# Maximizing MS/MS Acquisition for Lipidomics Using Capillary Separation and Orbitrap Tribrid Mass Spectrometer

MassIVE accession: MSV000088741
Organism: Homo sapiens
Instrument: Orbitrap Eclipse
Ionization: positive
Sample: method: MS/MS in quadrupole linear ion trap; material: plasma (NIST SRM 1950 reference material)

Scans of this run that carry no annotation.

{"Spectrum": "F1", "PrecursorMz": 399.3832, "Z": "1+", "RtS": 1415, "x": [101.1040, 57.0470, 199.0400, 70.9901, 111.0291, 371.7130, 357.7031, 54.9331, 129.0190, 85.0620, 142.9630, 339.2910, 299.2131, 343.0500, 213.0501, 147.0670, 381.3690, 69.0800, 97.0890, 149.1720, 265.1210, 95.0530], "i": [1000, 427, 368, 331, 330, 309, 249, 239, 220, 172, 101, 93, 87, 87, 80, 77, 61, 60, 56, 51, 50, 50]}

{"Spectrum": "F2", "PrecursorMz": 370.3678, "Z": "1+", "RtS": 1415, "x": [314.3480, 299.9701, 148.9610, 167.0300, 149.9910, 167.9450, 56.9811, 299.2290, 308.1920, 328.0290, 281.9991, 313.3091, 73.0551, 85.0950, 298.8111, 71.0320, 109.0901, 357.0310, 127.0610, 61.9680, 106.0010, 226.0001], "i": [1000, 490, 455, 342, 248, 238, 178, 174, 144, 104, 99, 85, 78, 70, 64, 62, 58, 53, 51, 50, 48, 44]}

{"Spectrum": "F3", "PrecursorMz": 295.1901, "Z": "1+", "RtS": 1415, "x": [225.0670, 91.0431, 73.0331, 227.0381, 57.0301, 221.1990, 277.1570, 186.1261, 249.1320, 201.0760, 109.0510, 123.1320, 175.0680, 222.1060, 95.0760, 68.9940, 165.0430], "i": [1000, 225, 223, 159, 153, 43, 39, 36, 31, 28, 28, 27, 25, 24, 22, 21, 20]}

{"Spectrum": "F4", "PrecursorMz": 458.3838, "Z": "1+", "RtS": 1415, "x": [127.1050, 402.1790, 308.2841, 203.1521, 181.1291, 199.0990, 109.0750, 180.8000, 185.1390, 401.2280, 71.0590, 57.0051, 88.0530, 153.1170, 123.1110, 345.1920, 311.0380, 345.9880, 202.0011, 315.1520, 423.2550, 121.0900], "i": [1000, 686, 607, 508, 233, 224, 211, 189, 157, 140, 130, 130, 118, 103, 101, 100, 87, 84, 75, 74, 63, 53]}

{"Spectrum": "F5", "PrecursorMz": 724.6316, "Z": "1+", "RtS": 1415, "x": [540.5200, 184.0201, 664.4791, 86.0851, 146.9451, 185.0120, 665.1531, 283.1470], "i": [1000, 965, 706, 121, 51, 35, 29, 28]}

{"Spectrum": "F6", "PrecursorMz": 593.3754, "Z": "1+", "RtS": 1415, "x": [537.3450, 119.1011, 375.1910, 481.2721, 431.2910, 135.0051, 419.3010, 319.0581, 104.0070, 537.8710, 347.1770, 455.1590], "i": [1000, 670, 261, 228, 204, 37, 36, 31, 26, 26, 22, 20]}

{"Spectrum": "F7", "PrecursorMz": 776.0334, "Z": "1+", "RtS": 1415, "x": [543.7950, 717.0570, 469.9361, 511.7430, 515.7861, 580.1141, 760.2850, 183.9720, 442.8220, 300.2510, 426.7780, 427.9711, 239.1650, 385.9781, 484.9030, 716.6370, 484.0381, 510.9810, 496.7660, 606.5881, 512.1080, 522.1950], "i": [1000, 646, 632, 579, 573, 562, 544, 539, 441, 395, 354, 342, 312, 302, 297, 286, 283, 246, 237, 218, 218, 206]}

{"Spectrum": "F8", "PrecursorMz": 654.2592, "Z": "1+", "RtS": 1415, "x": [581.3080, 637.3900, 553.9791, 525.2200, 484.7780, 511.8830, 400.7301, 428.1410, 385.6970, 526.8491, 527.4660, 469.8221, 339.3780, 119.0651, 545.4501, 183.8770, 427.7460, 585.7581, 619.6470, 558.9360, 267.3220, 85.1050], "i": [1000, 599, 229, 140, 132, 129, 114, 105, 99, 98, 93, 90, 71, 61, 60, 58, 53, 52, 48, 47, 44, 44]}

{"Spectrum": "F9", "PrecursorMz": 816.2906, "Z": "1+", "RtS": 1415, "x": [184.0540, 633.5300, 757.5220, 86.0491, 146.9690, 611.3860, 310.2471, 312.3270, 185.1031, 81.0240, 95.0980, 252.2830], "i": [1000, 513, 180, 119, 82, 47, 37, 35, 28, 25, 25, 21]}

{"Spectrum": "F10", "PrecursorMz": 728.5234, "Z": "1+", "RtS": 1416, "x": [184.0701, 286.2881, 185.0980, 86.0170], "i": [1000, 252, 116, 38]}

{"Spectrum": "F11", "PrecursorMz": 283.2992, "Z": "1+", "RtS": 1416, "x": [142.1190, 88.0540, 54.9081, 56.9281, 83.0741, 69.0201], "i": [1000, 386, 112, 28, 22, 21]}

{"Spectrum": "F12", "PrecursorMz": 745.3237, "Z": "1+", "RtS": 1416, "x": [184.0551, 621.5261, 146.9361, 184.9940, 286.2700, 599.4930, 562.6100, 622.0701], "i": [1000, 521, 246, 150, 146, 134, 26, 21]}

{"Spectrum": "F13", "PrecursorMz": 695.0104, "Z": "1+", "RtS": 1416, "x": [555.0350, 513.0031, 527.8071, 386.6690, 586.9781, 512.6110, 470.8540, 401.4420, 485.8411, 429.0030, 373.7920, 471.1560, 636.2841, 638.5201, 528.2811, 636.9460, 387.1400, 145.9681, 385.6631, 555.7540, 468.9290, 559.8401], "i": [1000, 661, 414, 330, 223, 189, 184, 176, 158, 133, 122, 112, 107, 106, 101, 99, 97, 94, 93, 90, 88, 87]}

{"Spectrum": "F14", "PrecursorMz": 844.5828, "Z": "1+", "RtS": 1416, "x": [661.6221, 184.0090, 785.5881, 844.5800, 86.0230, 264.1270, 327.2810, 785.2651, 146.8211, 162.8920, 104.0761, 184.9360, 785.9850], "i": [1000, 423, 268, 131, 89, 40, 34, 34, 31, 30, 25, 24, 22]}

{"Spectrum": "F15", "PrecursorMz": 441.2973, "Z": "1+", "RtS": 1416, "x": [99.1381, 81.0931, 58.9680, 102.0581, 109.1350, 159.0440, 382.4290, 215.9921, 407.2721, 95.0770, 389.3100, 100.0071, 57.0171, 153.0071, 123.1660, 353.0520, 203.1021, 217.0811, 96.9980, 202.0730, 316.2390, 424.1310], "i": [1000, 411, 389, 377, 375, 354, 348, 296, 274, 264, 260, 246, 239, 232, 231, 210, 204, 200, 199, 193, 191, 184]}

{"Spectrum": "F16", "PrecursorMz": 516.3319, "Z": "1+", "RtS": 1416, "x": [102.0971, 355.2570, 119.0530, 327.1380, 460.1430, 127.1200, 404.2800, 499.3151, 57.0051, 415.2721, 89.9910, 457.0630, 88.0351, 498.3680, 481.4261, 147.0080, 459.1710, 115.1180, 74.0800, 104.0701, 271.8560, 80.9550], "i": [1000, 575, 319, 248, 180, 152, 132, 93, 92, 87, 64, 58, 53, 50, 44, 43, 39, 35, 33, 32, 32, 30]}

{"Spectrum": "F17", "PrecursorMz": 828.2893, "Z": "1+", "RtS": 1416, "x": [645.5780, 769.5740, 184.0701, 146.9310, 623.5051, 185.0700], "i": [1000, 310, 278, 146, 85, 49]}

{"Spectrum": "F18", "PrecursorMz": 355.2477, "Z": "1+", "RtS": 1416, "x": [285.0370, 73.1001, 91.0650, 56.9810, 268.9530, 249.1970, 70.9930, 85.1140, 267.0470, 121.0781, 221.1071, 337.2740, 109.1330, 239.2451, 151.1431, 277.0830, 95.0600, 165.0231, 122.9830, 67.0760, 74.9660, 69.0120], "i": [1000, 708, 688, 240, 212, 204, 61, 57, 56, 54, 52, 50, 50, 49, 48, 45, 44, 43, 42, 42, 41, 41]}

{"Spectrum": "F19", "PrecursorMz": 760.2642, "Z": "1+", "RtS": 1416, "x": [184.0941, 355.0240, 299.0180, 185.0871, 619.4600, 186.0430, 223.0510, 371.2240, 359.1000, 239.2331, 282.1190, 284.9030, 428.8820, 95.0861, 73.0650, 280.9350, 300.1830, 85.0270, 429.2491, 341.0260, 285.2341, 373.0210], "i": [1000, 278, 165, 157, 94, 92, 92, 52, 52, 48, 45, 42, 40, 38, 34, 32, 31, 31, 25, 23, 23, 22]}

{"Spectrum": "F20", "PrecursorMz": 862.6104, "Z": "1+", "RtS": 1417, "x": [200.1481, 602.5280, 804.6000, 621.4921, 100.0560, 184.0710, 170.1920, 745.6320, 147.0230, 305.9431, 156.0340, 264.2661, 86.0640, 745.3051, 520.4911, 108.9620, 803.4710, 111.0670, 679.5060, 589.7790, 115.9970, 95.0760], "i": [1000, 370, 172, 166, 123, 113, 113, 91, 66, 62, 62, 49, 46, 46, 46, 40, 40, 39, 39, 37, 35, 35]}

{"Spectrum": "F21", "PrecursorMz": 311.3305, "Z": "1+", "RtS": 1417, "x": [239.0650, 221.0520, 225.0291, 57.0560, 69.0161, 73.0190, 83.0600, 97.0891, 91.0041, 71.0370, 54.9011, 226.9990, 293.0990, 81.0080, 66.9211, 101.0450, 109.0920, 121.0470, 223.0580, 134.9691, 125.1491, 266.1340], "i": [1000, 811, 486, 284, 262, 202, 192, 170, 153, 105, 101, 81, 48, 47, 45, 43, 41, 35, 32, 32, 31, 30]}

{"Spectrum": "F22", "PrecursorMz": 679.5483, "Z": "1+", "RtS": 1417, "x": [679.5580, 184.0121, 623.4390, 511.3010, 661.5311, 567.2980, 555.5521, 184.9530, 605.4760, 538.4180, 538.9200, 119.0570, 209.0291, 549.4650, 619.4190, 455.4010, 133.1290, 567.7480, 185.9051, 284.3160, 643.7971, 100.0840], "i": [1000, 327, 193, 148, 141, 115, 76, 54, 46, 42, 40, 40, 38, 35, 33, 28, 23, 19, 19, 19, 18, 17]}

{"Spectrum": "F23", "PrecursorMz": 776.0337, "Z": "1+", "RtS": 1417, "x": [595.5090, 719.5070, 146.9250, 573.4940, 184.0610, 512.8980, 580.9290, 717.9191, 544.8620, 142.1720, 555.0891, 516.9490, 358.6710, 428.8500, 607.9191, 470.7291, 516.5891, 720.1520, 485.9340, 497.8000, 528.8571, 594.0080], "i": [1000, 392, 323, 269, 97, 90, 62, 58, 52, 42, 41, 41, 40, 40, 39, 38, 38, 37, 31, 28, 25, 24]}

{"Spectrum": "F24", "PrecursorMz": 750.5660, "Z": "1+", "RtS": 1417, "x": [184.0860, 569.5120, 693.4910, 184.9750, 146.8890, 547.5110, 186.0690, 86.0620, 570.0060, 340.2290], "i": [1000, 336, 190, 177, 132, 94, 90, 64, 31, 25]}

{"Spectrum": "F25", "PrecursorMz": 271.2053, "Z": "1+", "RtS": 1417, "x": [142.1231, 56.9450, 88.0650, 158.9451, 130.1370, 109.0681, 147.0820, 253.1670, 70.9821, 215.1150, 97.1040, 173.1350, 55.0200, 80.9920, 95.0510, 99.0800, 210.9991, 135.0430, 68.9770, 225.1220, 197.1690, 85.1081], "i": [1000, 547, 475, 410, 382, 358, 356, 269, 245, 227, 221, 204, 204, 200, 197, 197, 192, 190, 166, 157, 151, 144]}

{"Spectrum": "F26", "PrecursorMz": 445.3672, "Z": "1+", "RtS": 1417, "x": [203.1451, 358.9420, 204.1320, 185.0760, 139.0560, 149.0300, 73.0100, 71.0260, 186.0871, 91.0411, 341.0310, 57.0020, 167.0121, 140.0070, 165.0530, 121.1380, 225.0330, 111.1090, 97.0601, 95.0390, 69.0851, 81.0051], "i": [1000, 735, 556, 276, 226, 185, 185, 178, 159, 153, 121, 111, 99, 83, 80, 76, 63, 62, 61, 60, 59, 58]}

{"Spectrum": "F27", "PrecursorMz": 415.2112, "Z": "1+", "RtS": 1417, "x": [119.0090, 120.1091, 151.0520, 152.0511, 191.1290, 345.8510, 177.0001, 73.0910, 71.1000, 134.9190, 91.0290, 360.1800, 85.0640, 205.0820, 56.9930, 73.9890, 68.9970, 202.0580], "i": [1000, 570, 169, 95, 81, 65, 52, 36, 34, 34, 33, 30, 30, 25, 25, 25, 23, 22]}

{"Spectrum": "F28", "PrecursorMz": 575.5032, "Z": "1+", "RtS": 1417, "x": [94.9960, 81.0191, 109.1490, 71.0720, 123.1440, 67.0160, 84.9970, 313.2840, 135.0860, 239.1600, 111.1340, 263.1860, 69.0380, 121.0830, 165.0880, 107.0720, 92.9760, 161.0601, 133.0960, 151.0400, 519.3790, 125.0631], "i": [1000, 746, 537, 352, 349, 337, 249, 228, 226, 214, 214, 213, 211, 209, 207, 198, 184, 183, 139, 122, 113, 106]}

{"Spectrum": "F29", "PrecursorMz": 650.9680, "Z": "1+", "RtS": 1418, "x": [550.9901, 508.9420, 466.8820, 523.8550, 382.6610, 481.7831, 583.0010, 424.8660, 439.8071, 383.0520, 524.1870, 425.4290, 440.7320, 540.0280, 398.8230, 482.9530, 508.1520, 397.9780, 374.4570, 468.8390, 441.9420, 526.8351], "i": [1000, 771, 553, 444, 245, 222, 201, 194, 157, 144, 118, 113, 104, 99, 93, 88, 87, 84, 71, 66, 56, 55]}

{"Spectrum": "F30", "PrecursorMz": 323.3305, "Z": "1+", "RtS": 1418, "x": [56.9880, 95.0321, 109.0900, 70.9760, 81.0200, 84.9580, 69.0150, 83.0571, 123.0470, 97.0370, 305.3250, 111.0931, 137.0770, 55.0130, 263.1540, 121.0660, 59.0191, 155.1500, 225.1541, 197.1700, 295.1501, 175.1571], "i": [1000, 928, 712, 687, 635, 615, 590, 587, 508, 411, 337, 283, 282, 244, 229, 202, 169, 168, 162, 149, 143, 137]}

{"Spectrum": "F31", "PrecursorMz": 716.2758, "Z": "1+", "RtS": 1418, "x": [184.0720, 184.9810, 86.0471, 510.8930, 492.1360], "i": [1000, 124, 32, 23, 20]}

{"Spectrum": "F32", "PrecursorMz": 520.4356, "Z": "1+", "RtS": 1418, "x": [184.0450, 104.0230, 502.3091, 86.1191, 429.4100, 383.2280, 464.3360, 299.0401], "i": [1000, 585, 150, 48, 25, 25, 21, 20]}

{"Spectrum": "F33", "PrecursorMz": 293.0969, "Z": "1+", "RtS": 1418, "x": [123.0031, 101.0431, 148.9890, 56.9150, 197.0660, 135.0390, 137.1330, 163.1810, 275.0280, 95.1040, 109.0961, 107.0411, 201.0370, 85.0560, 81.0321, 233.0910, 177.0680, 257.1170, 237.0410, 83.1011, 209.1500, 96.9861], "i": [1000, 746, 330, 134, 109, 63, 56, 54, 52, 52, 52, 51, 49, 47, 46, 46, 45, 41, 39, 39, 39, 39]}

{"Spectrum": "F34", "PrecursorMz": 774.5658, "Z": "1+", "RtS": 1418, "x": [184.0240, 716.5490, 185.0190, 592.3890, 592.7621, 315.3031, 86.0071, 339.3380, 468.9700, 537.3101], "i": [1000, 128, 113, 113, 62, 51, 51, 38, 30, 21]}

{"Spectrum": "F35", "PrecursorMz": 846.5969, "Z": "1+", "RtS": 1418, "x": [184.0791, 569.5420, 595.5390, 787.5530, 663.6240, 778.5610, 225.0871, 86.0950, 719.3720, 719.6980, 185.1411, 146.9311, 767.3380, 778.9040, 104.0641, 220.8291, 573.6270, 308.3080, 299.2450, 197.9501, 295.0770, 239.0850], "i": [1000, 901, 469, 303, 276, 195, 182, 160, 117, 96, 96, 74, 72, 70, 69, 63, 61, 57, 51, 46, 45, 44]}

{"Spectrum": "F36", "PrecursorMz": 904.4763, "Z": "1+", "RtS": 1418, "x": [305.9661, 627.5941, 104.0791, 635.4470, 86.0631, 619.4030, 599.6750, 183.9150, 809.3810, 258.0991, 802.5261, 678.5411, 146.8600, 743.6830, 204.9940, 307.2980, 818.6121, 721.4601, 465.9661, 502.3290, 624.3430, 528.1770], "i": [1000, 483, 183, 108, 74, 58, 55, 39, 38, 36, 33, 33, 31, 31, 29, 27, 26, 25, 23, 23, 23, 22]}

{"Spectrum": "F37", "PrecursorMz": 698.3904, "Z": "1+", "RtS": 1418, "x": [239.0650, 119.1271, 225.0430, 299.0100, 295.1520, 221.1770, 148.9731, 369.1610, 166.9921, 515.5230, 264.1911, 281.0750, 639.4771, 313.0930, 227.0681, 73.0520, 355.0280, 681.3950, 184.0140, 132.9940, 91.0620, 223.1381], "i": [1000, 982, 843, 792, 683, 658, 387, 343, 312, 208, 144, 130, 126, 115, 112, 104, 97, 78, 73, 60, 56, 45]}

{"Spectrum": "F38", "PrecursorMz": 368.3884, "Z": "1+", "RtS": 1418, "x": [311.2910, 101.0010, 102.1260, 196.9641, 353.0420, 197.9810, 353.4140, 312.2831, 58.9750, 84.0630, 57.0100, 350.3760, 111.0761, 85.0101, 297.0780, 71.0440, 340.3960, 138.0920, 116.9480, 306.1591, 95.0890, 88.0680], "i": [1000, 863, 624, 402, 299, 284, 279, 222, 177, 166, 162, 154, 113, 90, 85, 70, 66, 64, 62, 61, 53, 53]}

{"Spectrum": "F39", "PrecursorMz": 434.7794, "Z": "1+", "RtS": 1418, "x": [98.9440, 334.7021, 284.1581, 123.1010, 201.9691, 210.8370, 284.8331, 213.0121, 184.2350, 209.1030, 211.1660, 312.7070, 81.0981, 384.6600, 251.0710, 347.7380, 234.0970, 119.1471, 83.9910, 379.3551, 324.2760, 162.1260], "i": [1000, 405, 298, 274, 208, 164, 121, 102, 90, 84, 75, 70, 54, 51, 51, 45, 44, 41, 39, 39, 37, 36]}

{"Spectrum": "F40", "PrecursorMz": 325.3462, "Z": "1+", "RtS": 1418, "x": [56.9770, 69.0260, 85.0750, 97.0840, 71.0070, 307.1990, 109.0270, 55.0060, 111.1070, 81.0770, 107.1020, 95.0390, 135.1480, 215.0920, 125.1600, 269.2400, 181.2340, 138.9481, 58.8901, 191.0211, 283.2980, 177.1610], "i": [1000, 774, 672, 659, 626, 420, 384, 363, 268, 267, 266, 259, 210, 209, 168, 165, 159, 156, 149, 144, 137, 135]}

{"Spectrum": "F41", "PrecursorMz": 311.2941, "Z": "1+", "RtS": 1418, "x": [239.0260, 221.0571, 225.0760, 69.0411, 57.0051, 83.1060, 72.9610, 97.0750, 71.0191, 91.0070, 54.9291, 85.1131, 111.0650, 109.0570, 95.0760, 81.0120, 123.1370, 135.0640, 293.2880, 255.1730, 125.1690, 58.9750], "i": [1000, 794, 386, 327, 251, 244, 204, 167, 158, 157, 136, 88, 86, 77, 60, 59, 53, 47, 44, 44, 37, 34]}

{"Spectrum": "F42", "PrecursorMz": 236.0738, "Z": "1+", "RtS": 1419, "x": [219.0690, 140.9061, 95.0660, 57.0000, 180.0500, 103.9601, 179.0750, 104.9860, 56.0000, 57.9440, 133.1020, 76.9380, 218.1810, 159.0631, 171.0840, 121.0320, 58.9901, 135.1090, 124.0270, 102.0811, 193.8621, 81.0360], "i": [1000, 506, 410, 309, 271, 137, 130, 112, 93, 87, 81, 71, 54, 50, 50, 40, 39, 39, 36, 33, 27, 23]}

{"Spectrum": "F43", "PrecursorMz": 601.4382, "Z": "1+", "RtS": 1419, "x": [347.2090, 403.2501, 81.0381, 441.3460, 95.0810, 313.2550, 291.0610, 109.0930, 545.4550, 67.0410, 83.0480, 121.0591, 135.1171, 97.0701, 69.0380, 339.2141, 123.1671, 283.0721, 107.0920, 71.0411, 489.2940, 85.1090], "i": [1000, 361, 311, 251, 246, 193, 187, 169, 169, 143, 130, 127, 109, 103, 101, 78, 75, 73, 72, 70, 66, 63]}

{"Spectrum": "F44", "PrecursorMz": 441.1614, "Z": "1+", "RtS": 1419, "x": [99.0050, 352.1180, 159.0300, 381.3040, 181.1120, 385.2201, 81.0470, 56.9831, 356.6550, 315.2981, 109.0961, 153.0160, 265.2890, 341.1870, 69.0000, 147.0440, 111.1301, 95.0890, 149.0780, 203.1520, 71.0751, 423.2831], "i": [1000, 267, 246, 225, 135, 101, 101, 101, 86, 85, 80, 73, 71, 70, 68, 68, 65, 64, 58, 58, 54, 49]}

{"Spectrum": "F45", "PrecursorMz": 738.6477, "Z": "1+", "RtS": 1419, "x": [597.5400, 313.2730, 184.0161, 555.5491, 679.5330, 95.0760, 81.0850, 239.2890, 109.1171, 201.1020, 91.0481, 328.3080, 97.1200, 130.9970, 92.9840, 71.0700, 119.0630, 158.9810, 145.1151, 107.1370, 86.0470, 105.1020], "i": [1000, 485, 341, 117, 98, 55, 36, 35, 35, 34, 32, 31, 30, 29, 28, 28, 28, 26, 25, 25, 25, 24]}

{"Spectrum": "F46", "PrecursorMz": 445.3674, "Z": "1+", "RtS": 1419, "x": [99.0490, 360.0680, 204.0551, 203.0341, 428.3970, 359.0780, 342.0400, 73.0611, 91.0851, 205.2310, 139.0490, 149.0180, 56.9900, 166.9871, 150.0090, 70.9960, 185.0300, 74.0730, 95.0681, 165.0370, 358.6741, 85.0460], "i": [1000, 899, 508, 504, 367, 268, 235, 230, 214, 208, 187, 185, 179, 151, 141, 139, 135, 124, 124, 113, 107, 98]}

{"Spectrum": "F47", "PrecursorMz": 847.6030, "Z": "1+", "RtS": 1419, "x": [666.5781, 184.0460, 572.7241, 571.6530, 589.6041, 570.5390, 790.6151, 500.4631, 184.8241, 570.8831, 305.8570, 790.9390, 220.9511, 575.4941, 185.1581, 589.2700, 636.4171, 572.2460, 539.8590, 111.0350, 665.4830, 397.3770], "i": [1000, 510, 417, 201, 141, 109, 58, 46, 45, 38, 33, 30, 30, 30, 26, 25, 25, 23, 22, 21, 21, 21]}

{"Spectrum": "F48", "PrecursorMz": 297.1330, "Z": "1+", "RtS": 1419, "x": [226.9940, 56.9771, 225.0350, 54.9720, 282.9810, 83.0510, 69.0670, 97.0841, 91.0441, 73.0360, 81.0210, 133.1021, 71.0430, 226.0130, 95.0160, 281.0201, 121.0931, 241.1490, 279.2141, 85.0040, 93.0260, 109.1440], "i": [1000, 635, 385, 328, 289, 279, 245, 205, 197, 191, 189, 162, 154, 152, 149, 143, 138, 124, 115, 114, 104, 89]}

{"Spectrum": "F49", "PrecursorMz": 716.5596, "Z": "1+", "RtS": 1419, "x": [184.1261, 185.0551, 86.0421], "i": [1000, 120, 30]}

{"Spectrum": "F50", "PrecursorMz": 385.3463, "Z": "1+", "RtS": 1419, "x": [225.0211, 238.9810, 221.0560, 299.0800, 148.9860, 99.0321, 91.1111, 166.9581, 295.0740, 109.0340, 73.0191, 227.0470, 96.9700, 367.2730, 357.6730, 102.0261, 280.9850, 243.9571, 83.0310, 57.0571, 159.9801, 203.2101], "i": [1000, 504, 381, 236, 233, 227, 173, 150, 148, 146, 145, 142, 136, 102, 67, 66, 56, 56, 55, 52, 52, 49]}

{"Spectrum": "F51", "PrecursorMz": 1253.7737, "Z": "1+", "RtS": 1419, "x": [264.2810, 546.5730, 204.1471, 183.9750, 528.4291, 834.5210, 870.6381, 1168.9301, 462.7120, 945.1581, 596.2350, 468.9740, 659.3280, 618.4810, 252.2951, 647.3470, 280.1990, 620.6890, 699.6910, 516.8740, 555.8040, 858.5080], "i": [1000, 342, 247, 193, 182, 99, 98, 91, 80, 76, 68, 68, 67, 63, 63, 62, 60, 54, 52, 50, 49, 49]}

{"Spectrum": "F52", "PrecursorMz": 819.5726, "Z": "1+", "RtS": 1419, "x": [184.0921, 185.0490, 86.0300, 636.4100, 760.5500, 185.9811], "i": [1000, 117, 65, 59, 38, 31]}

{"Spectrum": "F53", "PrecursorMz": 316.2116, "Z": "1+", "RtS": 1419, "x": [216.1261, 56.9731, 203.1080, 139.1190, 102.0411, 54.8981, 140.0850, 70.9950, 97.0890, 176.1660, 91.0480, 83.1100, 123.1360, 203.9960, 109.1440, 227.0991, 121.0670, 85.0670, 80.9580, 95.1090, 158.9581, 91.9980], "i": [1000, 640, 466, 400, 355, 338, 336, 291, 270, 243, 241, 204, 202, 202, 199, 194, 179, 172, 169, 167, 147, 138]}

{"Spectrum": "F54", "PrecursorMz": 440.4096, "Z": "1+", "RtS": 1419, "x": [340.2200, 283.2021, 370.6640, 88.9250, 56.9700, 85.0921, 194.9430, 380.2160, 71.0910, 384.3540, 422.2591, 358.3771, 80.9930, 125.1591, 328.2551, 89.9761, 61.8900, 83.0000, 355.9010, 356.8380, 133.0490, 103.1240], "i": [1000, 306, 236, 121, 120, 112, 110, 84, 82, 82, 73, 72, 71, 68, 65, 59, 58, 55, 54, 52, 52, 52]}

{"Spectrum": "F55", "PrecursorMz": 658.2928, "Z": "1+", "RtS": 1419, "x": [376.0630, 420.1581, 419.7920, 133.0510, 88.9990, 184.0460, 69.0480, 111.0971, 85.0150, 385.2640, 599.4421, 126.1170, 315.3790, 97.0950, 422.6520, 450.0460, 457.4080, 297.3230, 151.0921, 313.1700, 475.1250, 367.1911], "i": [1000, 331, 324, 218, 210, 204, 105, 96, 96, 94, 83, 77, 73, 67, 60, 56, 55, 54, 53, 53, 50, 49]}

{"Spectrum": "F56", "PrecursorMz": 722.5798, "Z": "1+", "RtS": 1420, "x": [184.0470, 185.0440, 186.0060, 581.5261, 187.1071, 86.1040, 598.5170, 71.0121], "i": [1000, 274, 209, 77, 38, 37, 25, 24]}

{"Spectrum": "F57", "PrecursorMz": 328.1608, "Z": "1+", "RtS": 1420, "x": [238.9950, 221.1150, 98.9810, 225.1201, 56.9150, 176.0540, 95.0930, 89.0681, 72.9880, 233.9241, 310.3030, 145.1091, 154.0200, 226.8551, 181.0730, 238.2260, 139.0961, 69.0200, 84.1070, 142.0190, 71.0770, 309.9390], "i": [1000, 678, 287, 207, 170, 90, 84, 73, 73, 72, 71, 62, 62, 61, 58, 58, 54, 54, 51, 51, 50, 49]}

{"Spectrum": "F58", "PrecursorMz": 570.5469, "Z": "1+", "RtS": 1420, "x": [121.1411, 135.1461, 254.2930, 149.1470, 514.4500, 151.1951, 458.3860, 153.1371, 172.1911, 136.1391], "i": [1000, 997, 704, 477, 224, 218, 192, 189, 180, 93]}

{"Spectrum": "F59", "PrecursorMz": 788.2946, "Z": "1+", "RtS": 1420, "x": [184.1410, 292.2621, 310.3051, 267.2210, 95.1080, 490.1241, 729.5610, 109.1100, 81.0821, 266.2740, 97.0230, 83.0730, 605.5231, 86.0260, 68.9750, 152.1110, 111.1300, 284.2360, 166.0690, 98.0751, 71.0951, 185.0551], "i": [1000, 737, 563, 270, 224, 214, 167, 160, 157, 128, 122, 96, 93, 79, 77, 73, 64, 63, 61, 60, 59, 51]}

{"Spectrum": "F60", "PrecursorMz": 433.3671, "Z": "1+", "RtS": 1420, "x": [119.1230, 167.0530, 71.0351, 85.0691, 120.0480, 57.0260, 148.9670, 69.0240, 135.0390, 111.1030, 83.0150, 150.9930, 191.1180, 81.0480, 123.0510, 377.2800, 95.0621, 177.0050, 415.1301, 139.1290, 168.9401, 168.1330], "i": [1000, 817, 683, 606, 547, 539, 505, 425, 393, 368, 353, 293, 210, 202, 193, 166, 142, 118, 109, 104, 102, 96]}

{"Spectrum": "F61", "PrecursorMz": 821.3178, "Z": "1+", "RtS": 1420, "x": [85.9911, 184.0331, 130.0111, 87.0061, 762.5281, 185.1670, 112.1130, 589.9880, 84.0480, 638.5460, 70.0660, 244.2320, 546.2161, 81.0980, 162.9910, 265.3080, 521.8831, 184.7841, 71.0071, 770.3060, 545.7950, 83.1131], "i": [1000, 590, 182, 109, 89, 78, 61, 56, 55, 50, 49, 46, 43, 42, 41, 37, 37, 36, 31, 30, 30, 29]}

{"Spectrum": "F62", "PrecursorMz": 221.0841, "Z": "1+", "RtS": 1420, "x": [148.9740, 72.9800, 91.0180, 209.0010, 93.0610, 75.0170, 177.0120, 56.9930, 121.0830, 109.0970, 95.1271, 138.9860, 68.9931, 123.1330, 195.1020, 89.0210, 97.0270, 107.1050, 205.1840, 80.9871, 105.0861, 55.0310], "i": [1000, 165, 161, 95, 93, 58, 51, 50, 43, 41, 40, 39, 39, 38, 36, 29, 26, 26, 25, 23, 22, 21]}

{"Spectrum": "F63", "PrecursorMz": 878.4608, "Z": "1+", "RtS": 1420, "x": [601.5311, 264.2680, 305.8430, 306.1480, 518.4401, 184.0420, 536.4020, 602.2810, 506.5090, 609.4091, 313.2541, 86.0170, 536.9111, 573.4451, 146.9600, 860.4240, 289.9431, 680.3510, 695.5010, 123.0670, 95.0741, 518.8670], "i": [1000, 683, 664, 356, 277, 255, 189, 133, 112, 112, 82, 65, 60, 58, 47, 46, 45, 43, 42, 41, 38, 37]}
